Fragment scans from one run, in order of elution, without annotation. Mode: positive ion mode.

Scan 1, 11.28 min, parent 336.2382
318.3727,100% | 291.2802,45% | 319.3269,14% | 276.3118,14% | 263.0720,11% | 306.2766,10% | 248.1887,9% | 274.3247,8% | 294.3360,8% | 188.2423,7% | 123.1371,6% | 235.1821,5% | 273.2463,5% | 217.1634,4%

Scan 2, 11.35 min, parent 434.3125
416.3759,100% | 376.2865,77% | 322.9818,48% | 417.4477,43% | 399.3483,38% | 373.7052,36% | 349.1518,20% | 402.3890,19% | 308.9029,19% | 102.1120,19% | 324.9715,18% | 211.1304,17% | 375.3395,16% | 333.4069,16%

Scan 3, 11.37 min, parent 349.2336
331.2661,100% | 149.0094,18% | 221.2076,8% | 332.2846,8% | 135.0430,7% | 321.2981,6% | 263.2254,6% | 307.3708,5% | 275.2931,5% | 291.2325,5% | 97.0685,5% | 167.0928,5% | 292.1678,5% | 163.0028,5%

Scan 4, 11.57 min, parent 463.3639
418.3059,100% | 128.9536,19% | 376.2621,13% | 350.0038,6% | 179.0565,5% | 430.7281,5% | 295.1781,4% | 200.0917,4% | 129.9665,4% | 219.8603,4% | 124.1166,4%

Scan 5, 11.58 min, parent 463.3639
418.3810,100% | 446.2047,46% | 445.3617,36% | 376.3596,27% | 403.3104,11% | 419.1718,10% | 405.1879,9% | 454.5281,6% | 377.9955,5% | 417.4338,4% | 379.2079,4% | 420.2857,4% | 406.2841,4% | 363.2011,4%

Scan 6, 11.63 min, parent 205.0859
149.0212,100% | 187.1274,86% | 163.1100,62% | 163.9850,50% | 135.1741,48% | 161.8817,39% | 147.0730,38% | 119.0883,19% | 145.0282,15% | 188.2280,13% | 109.0907,11% | 102.0919,5% | 121.0299,5%

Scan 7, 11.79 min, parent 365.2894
239.1524,100% | 347.3414,60% | 133.0093,41% | 259.2619,34% | 215.1920,31% | 307.2628,24% | 177.0997,14% | 319.3417,14% | 88.9405,12% | 321.2833,11% | 171.1761,8% | 305.1041,7% | 221.2302,7% | 348.3539,6%

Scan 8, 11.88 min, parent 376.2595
358.3796,100% | 293.3090,71% | 292.2499,60% | 302.2899,22% | 306.2723,22% | 359.2900,15% | 226.2294,13% | 331.2856,12% | 316.1677,11% | 333.4087,10% | 294.3054,9% | 209.1590,7% | 213.1679,7% | 341.4052,7%

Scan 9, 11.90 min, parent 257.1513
187.0846,100% | 201.1215,89% | 239.2799,51% | 173.1134,35% | 229.2268,14% | 215.1584,14% | 197.0729,7% | 240.1659,6% | 214.0260,5% | 243.2188,5% | 225.1922,4% | 163.1624,4% | 221.9808,4% | 202.0251,4%

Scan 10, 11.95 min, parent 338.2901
320.3049,100% | 321.2815,61% | 338.2883,25% | 278.2437,16% | 281.2812,10% | 276.1913,10% | 255.1953,10% | 206.2112,10% | 302.2527,9% | 237.0345,8% | 226.1364,8% | 279.2365,8% | 204.0900,7% | 311.1020,7%

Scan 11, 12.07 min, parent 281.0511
263.1891,100% | 245.2757,43% | 197.0909,12% | 235.1696,12% | 221.1664,10% | 123.0876,10% | 207.0624,10% | 161.0921,8% | 249.2201,7% | 168.9720,7% | 179.1625,6% | 237.0928,6% | 205.2339,6% | 264.1409,5%

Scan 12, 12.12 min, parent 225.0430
207.2041,100% | 179.1944,33% | 123.1133,28% | 105.0427,25% | 209.1400,10% | 211.1210,8% | 167.0819,6% | 183.1493,6% | 180.1392,5% | 157.1565,5% | 113.1175,5% | 125.1581,5% | 197.0974,4% | 161.2046,4%

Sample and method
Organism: Homo sapiens
Instrument: LTQ Orbitrap Velos
Time: 0 h
Treatment: mock infection (no virus)
Material: primary lung fibroblasts
Method: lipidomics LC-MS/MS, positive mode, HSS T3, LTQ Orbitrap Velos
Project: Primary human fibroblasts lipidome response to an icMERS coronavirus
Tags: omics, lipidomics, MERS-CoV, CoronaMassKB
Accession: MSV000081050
